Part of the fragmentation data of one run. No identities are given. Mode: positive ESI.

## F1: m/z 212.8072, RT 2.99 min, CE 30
strong (>30%): 85.9386 126.0052 130.0653 195.0792

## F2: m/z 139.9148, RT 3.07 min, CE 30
strong (>30%): 91.8861

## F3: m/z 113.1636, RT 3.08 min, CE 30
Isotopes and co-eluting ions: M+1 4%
strong (>30%): 113.1634
medium (5-30%): 69.1374
weak (<5%): 66.1155

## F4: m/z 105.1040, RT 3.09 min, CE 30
strong (>30%): 60.0810 61.0844
medium (5-30%): 58.0654 59.0688

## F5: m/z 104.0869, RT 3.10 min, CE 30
strong (>30%): 60.0811
medium (5-30%): 58.0654

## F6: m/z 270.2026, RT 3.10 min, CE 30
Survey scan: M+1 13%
strong (>30%): 104.1071

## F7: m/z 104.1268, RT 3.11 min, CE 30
strong (>30%): 60.0811
medium (5-30%): 58.0655

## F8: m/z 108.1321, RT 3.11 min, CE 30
strong (>30%): 108.1321
medium (5-30%): 60.0811 61.0873
weak (<5%): 58.0655 59.0733

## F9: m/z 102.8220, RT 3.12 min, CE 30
strong (>30%): 61.0109
medium (5-30%): 54.7278 77.6725 90.4236 99.5332

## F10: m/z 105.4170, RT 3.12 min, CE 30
strong (>30%): 60.0811 61.0844
medium (5-30%): 58.0654 59.0689

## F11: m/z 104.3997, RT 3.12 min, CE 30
strong (>30%): 60.0810
medium (5-30%): 58.0654

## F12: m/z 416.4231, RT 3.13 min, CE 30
strong (>30%): 213.6510
medium (5-30%): 76.2273 80.8078 112.1679 117.9427 147.2318 155.0674 211.1725

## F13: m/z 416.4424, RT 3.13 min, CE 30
strong (>30%): 52.1618 82.4887 86.8448 119.7689 156.5877 217.8791 268.9534
medium (5-30%): 55.4575 73.7530 135.9619

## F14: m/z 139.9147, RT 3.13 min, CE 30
strong (>30%): 52.3928 52.8922

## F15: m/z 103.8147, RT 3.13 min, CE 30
strong (>30%): 60.0811
medium (5-30%): 58.0654

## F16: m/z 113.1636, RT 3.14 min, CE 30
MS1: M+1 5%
strong (>30%): 113.1635
medium (5-30%): 69.1374
weak (<5%): 66.1156

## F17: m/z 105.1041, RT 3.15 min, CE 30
strong (>30%): 60.0811 61.0844
medium (5-30%): 58.0654 59.0688

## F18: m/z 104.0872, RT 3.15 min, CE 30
strong (>30%): 60.0811
medium (5-30%): 58.0655

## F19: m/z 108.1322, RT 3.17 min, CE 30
strong (>30%): 108.1321
medium (5-30%): 60.0810 61.0873
weak (<5%): 58.0655

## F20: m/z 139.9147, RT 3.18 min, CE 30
strong (>30%): 50.6395 64.5855 78.4179 100.2624 100.2707 137.7707

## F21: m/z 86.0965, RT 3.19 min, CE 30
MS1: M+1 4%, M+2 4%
strong (>30%): 86.0965
medium (5-30%): 69.0700

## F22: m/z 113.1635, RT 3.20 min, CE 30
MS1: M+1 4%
strong (>30%): 113.1635
medium (5-30%): 69.1374

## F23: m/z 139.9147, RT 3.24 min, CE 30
strong (>30%): 52.8964 56.0273

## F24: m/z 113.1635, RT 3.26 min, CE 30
strong (>30%): 59.0193 66.9044 67.0545 70.0288 70.0654 96.0442 96.0808

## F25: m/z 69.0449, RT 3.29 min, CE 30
strong (>30%): 69.0448

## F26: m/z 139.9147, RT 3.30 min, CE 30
strong (>30%): 57.5147 59.2874 81.5599 84.3256 121.1140

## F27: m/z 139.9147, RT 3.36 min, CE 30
strong (>30%): 70.0653
medium (5-30%): 54.9654 60.0404 112.0756 139.9142

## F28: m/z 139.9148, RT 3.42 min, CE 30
strong (>30%): 70.0653 122.0432

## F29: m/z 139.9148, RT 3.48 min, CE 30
strong (>30%): 122.0436
medium (5-30%): 96.0636 118.8867 119.8699

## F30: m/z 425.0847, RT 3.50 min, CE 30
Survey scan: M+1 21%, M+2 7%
strong (>30%): 425.0847
medium (5-30%): 184.0734 218.0761 367.1364 383.3467

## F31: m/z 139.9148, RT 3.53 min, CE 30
strong (>30%): 122.0429
medium (5-30%): 94.0655 132.9078

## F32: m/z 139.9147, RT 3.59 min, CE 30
strong (>30%): 140.0345 140.0542 140.0706 140.1073

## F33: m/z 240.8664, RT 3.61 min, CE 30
strong (>30%): 139.9147

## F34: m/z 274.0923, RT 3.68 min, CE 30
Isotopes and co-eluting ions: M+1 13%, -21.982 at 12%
strong (>30%): 98.0601 274.0922
medium (5-30%): 99.0918

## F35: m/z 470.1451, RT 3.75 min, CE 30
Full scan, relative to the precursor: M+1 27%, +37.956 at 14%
strong (>30%): 130.0652

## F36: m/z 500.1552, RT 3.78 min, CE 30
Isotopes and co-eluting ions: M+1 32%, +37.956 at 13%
strong (>30%): 160.0758

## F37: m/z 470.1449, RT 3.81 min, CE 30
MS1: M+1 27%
strong (>30%): 130.0652

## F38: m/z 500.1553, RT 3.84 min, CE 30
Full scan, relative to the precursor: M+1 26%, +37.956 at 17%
strong (>30%): 160.0757

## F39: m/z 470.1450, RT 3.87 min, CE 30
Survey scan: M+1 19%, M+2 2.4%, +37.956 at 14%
strong (>30%): 130.0652

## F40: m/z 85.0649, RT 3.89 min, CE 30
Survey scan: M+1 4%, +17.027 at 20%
strong (>30%): 85.0649
medium (5-30%): 85.0285 85.0478
weak (<5%): 85.0399

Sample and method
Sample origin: Arabidopsis thaliana
Acquired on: Thermo Q Exactive HF hybrid Orbitrap
Method: HILIC amide, positive mode
Material: plant tissue
Data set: Arabidopsis Nit1 knockout metabolomics
Repository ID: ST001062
